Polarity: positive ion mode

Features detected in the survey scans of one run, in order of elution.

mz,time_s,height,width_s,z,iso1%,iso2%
117.968,489,5.1e0,3,-,-,-
201.015,490,3.4e1,2,-,-,-
185.987,490,1.7e1,3,-,-,-
171.998,490,1.5e1,5,-,-,-
138.989,490,4.2e0,6,-,-,-
144.995,490,4.1e0,3,-,-,-
110.523,490,7.1e0,5,-,-,-
109.029,490,4.1e0,4,-,-,-
117.968,491,5.1e0,3,-,-,-
155.003,492,3.7e1,8,-,-,-
149.030,492,1.0e1,7,-,-,-
143.001,492,9.0e0,3,-,-,-
141.009,492,6.1e0,5,-,-,-
201.018,493,3.3e1,4,-,-,-
139.989,493,2.6e1,3,-,-,-
100.015,493,6.1e0,10,-,-,-
126.960,493,5.1e0,5,-,-,-
169.988,494,1.1e1,4,-,-,-
138.979,494,6.1e0,6,-,-,-
165.996,495,8.1e0,4,-,-,-
199.993,495,5.1e0,3,-,-,-
143.962,495,1.5e1,4,-,-,-
184.999,496,1.0e1,3,-,-,-
144.991,496,8.1e0,3,-,-,-
185.992,497,1.7e1,8,-,-,-
137.996,497,6.1e0,7,-,-,-
156.973,498,8.1e0,3,-,-,-
130.973,499,4.3e1,13,-,-,-
100.013,499,7.1e0,3,-,-,-
228.204,499,2.5e1,10,-,-,-
201.020,500,3.1e1,5,-,-,-
241.905,500,1.4e1,4,-,-,-
124.964,500,6.1e0,4,-,-,-
201.015,502,3.4e1,13,-,-,-
110.022,503,3.3e1,57,-,-,-
258.898,503,1.3e1,7,-,-,-
147.970,503,5.1e0,5,-,-,-
236.944,503,6.1e0,3,-,-,-
129.959,503,6.1e0,3,-,-,-
153.015,504,5.4e0,3,-,-,-
175.155,504,5.1e0,4,-,-,-
159.968,504,9.1e0,5,-,-,-
182.991,505,3.4e1,6,-,-,-
155.012,505,2.8e1,4,-,-,-
111.989,505,2.5e1,6,-,-,-
184.988,505,1.4e1,5,-,-,-
117.946,505,6.1e0,4,-,-,-
112.523,506,1.0e1,9,-,-,-
130.972,506,4.1e1,11,-,-,-
186.967,507,4.1e1,9,-,-,-
112.968,507,1.3e1,4,-,-,-
100.513,508,2.3e1,40,-,-,-
115.970,508,1.8e1,18,-,-,-
153.014,509,5.1e0,3,-,-,-
453.783,509,5.1e0,5,-,-,-
158.007,509,1.2e1,5,-,-,-
102.014,509,6.7e0,6,-,-,-
169.982,510,1.5e1,6,-,-,-
185.991,510,1.5e1,5,-,-,-
113.020,510,1.1e1,8,-,-,-
159.976,512,1.0e1,7,-,-,-
102.034,512,5.4e0,5,-,-,-
112.965,512,1.2e1,5,-,-,-
117.963,512,9.1e0,5,-,-,-
236.955,512,7.9e0,4,-,-,-
184.989,513,1.3e1,8,-,-,-
109.033,513,4.7e0,4,-,-,-
147.972,513,6.1e0,3,-,-,-
186.971,514,3.3e1,6,-,-,-
115.969,514,2.0e1,8,-,-,-
201.019,515,3.1e1,5,-,-,-
265.115,515,1.6e1,4,-,-,-
169.991,515,1.2e1,5,-,-,-
100.015,517,8.1e0,7,-,-,-
113.015,517,8.0e0,5,-,-,-
114.981,517,7.1e0,7,-,-,-
102.096,519,2.2e1,14,-,-,-
149.968,519,7.3e0,6,-,-,-
183.996,519,7.1e0,5,-,-,-
100.512,519,2.1e1,37,-,-,-
111.523,520,2.1e1,5,-,-,-
142.966,520,1.1e1,4,-,-,-
101.076,521,8.1e0,4,-,-,-
157.006,522,6.3e0,4,-,-,-
139.995,522,1.8e1,5,-,-,-
102.036,522,8.1e0,5,-,-,-
156.007,523,9.1e0,5,-,-,-
100.013,523,4.1e0,5,-,-,-
171.999,524,1.0e1,3,-,-,-
259.896,524,8.1e0,4,-,-,-
137.994,524,8.1e0,3,-,-,-
112.523,524,1.2e1,7,-,-,-
111.526,526,1.8e1,6,-,-,-
186.969,527,4.2e1,12,-,-,-
182.992,527,3.3e1,5,-,-,-
201.016,527,2.9e1,5,-,-,-
112.967,527,1.4e1,13,-,-,-
159.977,527,9.1e0,4,-,-,-
110.521,528,6.1e0,3,-,-,-
112.522,528,1.1e1,2,-,-,-
224.006,528,7.1e0,4,-,-,-
102.134,528,4.8e0,4,-,-,-
143.968,529,1.9e1,6,-,-,-
102.039,529,5.1e0,3,-,-,-
145.934,530,8.4e0,4,-,-,-
110.019,531,2.9e1,3,-,-,-
111.987,531,1.7e1,6,-,-,-
158.010,531,1.2e1,5,-,-,-
114.973,531,7.1e0,10,-,-,-
101.510,532,4.1e0,7,-,-,-
139.992,533,3.0e1,10,-,-,-
111.526,533,1.7e1,4,-,-,-
147.967,533,6.1e0,6,-,-,-
153.988,534,5.1e0,3,-,-,-
115.971,535,2.2e1,13,-,-,-
286.926,535,4.1e0,3,-,-,-
112.520,535,8.1e0,5,-,-,-
186.965,536,3.1e1,4,-,-,-
100.019,536,7.1e0,11,-,-,-
101.510,537,4.1e0,7,-,-,-
111.528,537,1.2e1,2,-,-,-
143.965,538,1.8e1,12,-,-,-
142.969,538,1.3e1,8,-,-,-
158.012,539,1.5e1,3,-,-,-
141.006,539,9.1e0,6,-,-,-
130.020,539,5.1e0,6,-,-,-
111.989,539,2.5e1,4,-,-,-
111.522,540,1.3e1,4,-,-,-
245.019,540,5.1e0,4,-,-,-
186.965,540,3.4e1,3,-,-,-
425.150,541,1.5e1,5,-,-,-
149.031,541,1.1e1,2,-,-,-
117.962,541,7.1e0,3,-,-,-
137.969,541,6.1e0,5,-,-,-
169.981,542,1.4e1,4,-,-,-
145.934,542,1.3e1,5,-,-,-
137.994,542,5.1e0,5,-,-,-
110.516,542,4.1e0,3,-,-,-
474.262,542,3.5e1,7,-,-,-
419.226,542,2.4e1,6,-,-,-
159.971,542,1.6e1,8,-,-,-
125.984,542,4.1e0,6,-,-,-
182.991,543,4.3e1,4,-,-,-
155.005,543,3.7e1,25,-,-,-
466.240,543,3.6e1,6,-,-,-
433.252,543,2.4e1,11,-,-,-
102.097,543,2.7e1,14,-,-,-
121.072,543,2.6e1,13,-,-,-
171.996,543,8.3e0,2,-,-,-
110.533,543,4.1e0,4,-,-,-
100.015,544,1.1e1,12,-,-,-
139.026,544,5.0e0,5,-,-,-
116.979,544,4.5e0,5,-,-,-
487.120,544,7.1e0,6,-,-,-
124.969,544,4.1e0,4,-,-,-
267.130,545,1.5e1,5,-,-,-
186.960,545,2.6e1,5,-,-,-
165.990,545,7.1e0,5,-,-,-
102.135,545,4.4e0,6,-,-,-
201.018,546,3.6e1,13,-,-,-
419.242,546,2.8e1,9,-,-,-
140.998,546,1.1e1,6,-,-,-
101.518,546,4.1e0,3,-,-,-
182.986,546,3.2e1,5,-,-,-
111.525,546,1.9e1,11,-,-,-
147.073,547,9.8e0,3,-,-,-
113.022,547,6.1e0,8,-,-,-
171.153,547,5.2e0,5,-,-,-
119.056,547,4.1e0,5,-,-,-
121.067,547,1.6e1,5,-,-,-
425.158,547,1.0e1,3,-,-,-
137.994,547,6.1e0,3,-,-,-
107.074,547,6.1e0,4,-,-,-
474.260,549,2.7e1,6,-,-,-
466.243,549,2.5e1,3,-,-,-
111.987,550,1.6e1,3,-,-,-
172.000,550,1.3e1,5,-,-,-
145.965,550,9.8e0,4,-,-,-
182.990,550,3.9e1,5,-,-,-
419.234,550,2.6e1,5,-,-,-
100.511,550,1.9e1,7,-,-,-
153.977,550,7.1e0,4,-,-,-
101.012,550,6.1e0,10,-,-,-
201.016,551,3.0e1,3,-,-,-
169.992,551,1.6e1,4,-,-,-
186.004,551,1.4e1,5,-,-,-
113.019,552,9.1e0,3,-,-,-
466.234,552,1.8e1,4,-,-,-
184.001,552,6.9e0,4,-,-,-
128.959,553,4.0e1,8,-,-,-
143.003,553,5.1e0,4,-,-,-
139.994,554,2.5e1,8,-,-,-
159.976,555,1.6e1,4,-,-,-
121.071,555,1.7e1,3,-,-,-
144.998,555,5.1e0,3,-,-,-
101.080,556,6.1e0,7,-,-,-
176.981,556,4.1e0,6,-,-,-
149.035,557,5.1e0,5,-,-,-
128.956,558,4.3e1,4,-,-,-
110.526,558,7.4e0,3,-,-,-
155.987,558,5.4e0,4,-,-,-
115.971,558,2.1e1,11,-,-,-
202.022,558,4.1e0,5,-,-,-
113.025,559,1.0e1,5,-,-,-
117.941,559,5.9e0,5,-,-,-
101.016,559,9.1e0,4,-,-,-
223.995,559,5.1e0,8,-,-,-
101.517,559,4.1e0,4,-,-,-
111.989,560,2.1e1,6,-,-,-
112.960,560,1.3e1,4,-,-,-
213.902,560,5.1e0,6,-,-,-
172.001,561,9.1e0,4,-,-,-
112.514,561,8.1e0,3,-,-,-
165.995,562,6.1e0,4,-,-,-
130.012,562,5.1e0,3,-,-,-
126.970,562,5.1e0,4,-,-,-
100.017,563,8.1e0,5,-,-,-
102.096,563,2.5e1,21,-,-,-
112.520,564,1.2e1,4,-,-,-
109.029,564,5.1e0,4,-,-,-
143.966,564,1.7e1,6,-,-,-
182.993,565,3.5e1,5,-,-,-
137.986,565,7.1e0,5,-,-,-
138.979,565,5.1e0,6,-,-,-
111.522,565,2.3e1,3,-,-,-
169.986,566,1.8e1,5,-,-,-
117.936,567,4.1e0,5,-,-,-
155.005,567,2.8e1,4,-,-,-
140.996,567,1.2e1,4,-,-,-
110.530,568,5.1e0,4,-,-,-
112.966,568,7.1e0,5,-,-,-
130.973,569,3.5e1,34,-,-,-
117.943,569,5.1e0,6,-,-,-
112.520,570,7.1e0,4,-,-,-
329.019,570,5.1e0,4,-,-,-
165.991,571,1.3e1,7,-,-,-
128.958,572,4.3e1,34,-,-,-
143.964,572,1.8e1,9,-,-,-
114.975,572,1.1e1,4,-,-,-
171.994,572,8.1e0,6,-,-,-
275.213,572,1.2e1,2,-,-,-
112.962,572,1.0e1,4,-,-,-
282.922,572,5.1e0,3,-,-,-
130.019,573,4.3e0,4,-,-,-
115.972,575,2.1e1,10,-,-,-
117.966,575,6.2e0,6,-,-,-
112.524,576,1.1e1,6,-,-,-
147.970,576,6.1e0,6,-,-,-
149.962,576,7.1e0,4,-,-,-
101.516,577,5.1e0,3,-,-,-
182.990,578,3.7e1,8,-,-,-
112.967,578,1.2e1,4,-,-,-
124.961,579,7.1e0,4,-,-,-
130.970,580,3.7e1,8,-,-,-
111.989,580,2.0e1,14,-,-,-
163.997,580,6.1e0,5,-,-,-
101.073,581,6.1e0,4,-,-,-
183.999,581,5.1e0,5,-,-,-
111.525,582,1.7e1,23,-,-,-
112.519,582,8.1e0,3,-,-,-
145.929,582,5.7e0,6,-,-,-
101.511,582,5.1e0,5,-,-,-
184.992,583,2.3e1,5,-,-,-
143.964,583,1.9e1,4,-,-,-
112.963,583,1.6e1,6,-,-,-
100.019,583,9.1e0,3,-,-,-
100.514,584,2.6e1,37,-,-,-
236.951,584,7.1e0,3,-,-,-
176.977,584,4.1e0,14,-,-,-
149.958,585,5.1e0,3,-,-,-
111.988,585,1.5e1,4,-,-,-
155.006,586,2.6e1,6,-,-,-
201.016,586,2.3e1,8,-,-,-
139.992,587,3.3e1,6,-,-,-
115.971,587,2.5e1,7,-,-,-
303.893,587,1.1e1,3,-,-,-
140.971,587,5.8e0,5,-,-,-
293.219,587,4.1e0,5,-,-,-
130.974,587,3.2e1,7,-,-,-
169.988,587,1.3e1,4,-,-,-
113.020,588,1.4e1,8,-,-,-
126.970,589,5.1e0,6,-,-,-
114.973,590,8.1e0,6,-,-,-
130.012,590,7.1e0,4,-,-,-
224.001,590,6.1e0,3,-,-,-
100.511,591,2.4e1,3,-,-,-
169.982,592,1.7e1,7,-,-,-
153.990,592,1.0e1,4,-,-,-
143.969,592,1.9e1,10,-,-,-
102.516,592,6.1e0,5,-,-,-
102.018,592,5.6e0,12,-,-,-
102.034,593,1.0e1,3,-,-,-
117.961,593,7.2e0,8,-,-,-
351.257,593,5.1e0,4,-,-,-
186.965,594,2.9e1,9,-,-,-
112.523,594,1.2e1,18,-,-,-
100.014,594,1.2e1,10,-,-,-
258.899,594,9.1e0,4,-,-,-
236.950,594,7.1e0,5,-,-,-
130.972,595,2.5e1,3,-,-,-
169.977,595,9.1e0,6,-,-,-
202.013,595,6.8e0,6,-,-,-
147.974,595,6.1e0,7,-,-,-
139.995,596,2.5e1,8,-,-,-
111.118,596,5.1e0,3,-,-,-
115.974,596,2.7e1,9,-,-,-
102.096,596,2.2e1,14,-,-,-
130.007,596,6.1e0,3,-,-,-
113.025,597,1.2e1,7,-,-,-
415.228,597,3.9e1,7,-,-,-
224.003,598,6.1e0,5,-,-,-
111.527,598,1.8e1,9,-,-,-
114.970,599,8.9e0,4,-,-,-
183.090,600,1.2e1,3,-,-,-
159.969,600,8.6e0,4,-,-,-
100.512,601,2.4e1,17,-,-,-
202.016,601,4.1e0,4,-,-,-
102.099,601,1.7e1,8,-,-,-
241.889,601,1.6e1,5,-,-,-
154.999,602,3.2e1,7,-,-,-
142.969,602,1.0e1,5,-,-,-
169.995,602,9.1e0,2,-,-,-
101.078,602,7.1e0,6,-,-,-
125.980,603,7.5e0,2,-,-,-
139.995,604,2.9e1,5,-,-,-
391.290,604,5.6e0,3,-,-,-
202.025,604,6.1e0,6,-,-,-
186.966,605,2.4e1,9,-,-,-
143.965,605,2.0e1,12,-,-,-
141.004,605,1.2e1,5,-,-,-
112.521,605,1.1e1,7,-,-,-
145.966,606,6.1e0,5,-,-,-
165.992,606,9.1e0,5,-,-,-
147.971,606,8.1e0,5,-,-,-
102.132,606,8.1e0,5,-,-,-
128.959,607,3.2e1,4,-,-,-
114.973,607,8.1e0,5,-,-,-
171.159,607,4.1e0,3,-,-,-
111.985,607,1.5e1,8,-,-,-
110.528,607,5.1e0,6,-,-,-
381.274,609,4.1e0,3,-,-,-
102.038,609,5.1e0,3,-,-,-
415.227,611,2.5e1,5,-,-,-
700.372,611,1.0e1,6,-,-,-
184.003,611,6.1e0,4,-,-,-
171.152,611,4.1e0,7,-,-,-
659.386,612,3.2e1,7,-,-,-
140.998,612,1.1e1,15,-,-,-
135.123,612,9.1e0,8,-,-,-
282.919,612,8.1e0,5,-,-,-
114.978,612,8.1e0,4,-,-,-
117.968,612,7.2e0,5,-,-,-
182.993,612,3.6e1,6,-,-,-
139.997,612,2.6e1,7,-,-,-
102.095,612,1.9e1,2,-,-,-
261.225,612,1.1e1,4,-,-,-
115.970,613,2.7e1,5,-,-,-
367.158,613,2.3e1,5,-,-,-
337.247,613,1.7e1,9,-,-,-
155.005,613,3.8e1,3,-,-,-
111.985,613,1.5e1,6,-,-,-
113.020,613,1.1e1,8,-,-,-
497.322,614,3.1e1,7,-,-,-
694.416,614,3.0e1,7,-,-,-
101.076,614,9.1e0,5,-,-,-
128.958,614,3.4e1,19,-,-,-
107.078,615,7.1e0,3,-,-,-
128.962,616,3.6e1,4,-,-,-
109.025,616,7.7e0,2,-,-,-
694.424,617,1.9e1,8,-,-,-
224.002,617,6.1e0,3,-,-,-
476.281,617,2.9e1,4,-,-,-
155.000,618,2.7e1,8,-,-,-
701.349,618,4.1e0,3,-,-,-
169.985,618,1.7e1,7,-,-,-
110.023,619,3.8e1,60,-,-,-
102.097,619,1.6e1,7,-,-,-
158.012,619,1.3e1,4,-,-,-
114.970,619,9.1e0,5,-,-,-
114.979,619,7.5e0,5,-,-,-
125.970,619,7.1e0,7,-,-,-
111.524,620,2.0e1,5,-,-,-
159.972,620,1.1e1,4,-,-,-
117.959,621,1.0e1,3,-,-,-
130.973,622,2.9e1,23,-,-,-
115.968,622,1.6e1,8,-,-,-
346.306,623,1.4e1,4,-,-,-
101.077,623,9.1e0,5,-,-,-
187.985,623,5.6e0,2,-,-,-
201.015,623,2.6e1,9,-,-,-
112.962,623,1.0e1,3,-,-,-
130.016,623,5.1e0,5,-,-,-
184.001,623,4.1e0,4,-,-,-
102.097,624,2.0e1,21,-,-,-
111.990,624,1.8e1,4,-,-,-
185.988,624,1.8e1,4,-,-,-
112.524,624,1.5e1,12,-,-,-
100.017,624,9.1e0,8,-,-,-
164.000,624,7.1e0,4,-,-,-
259.907,624,4.1e0,5,-,-,-
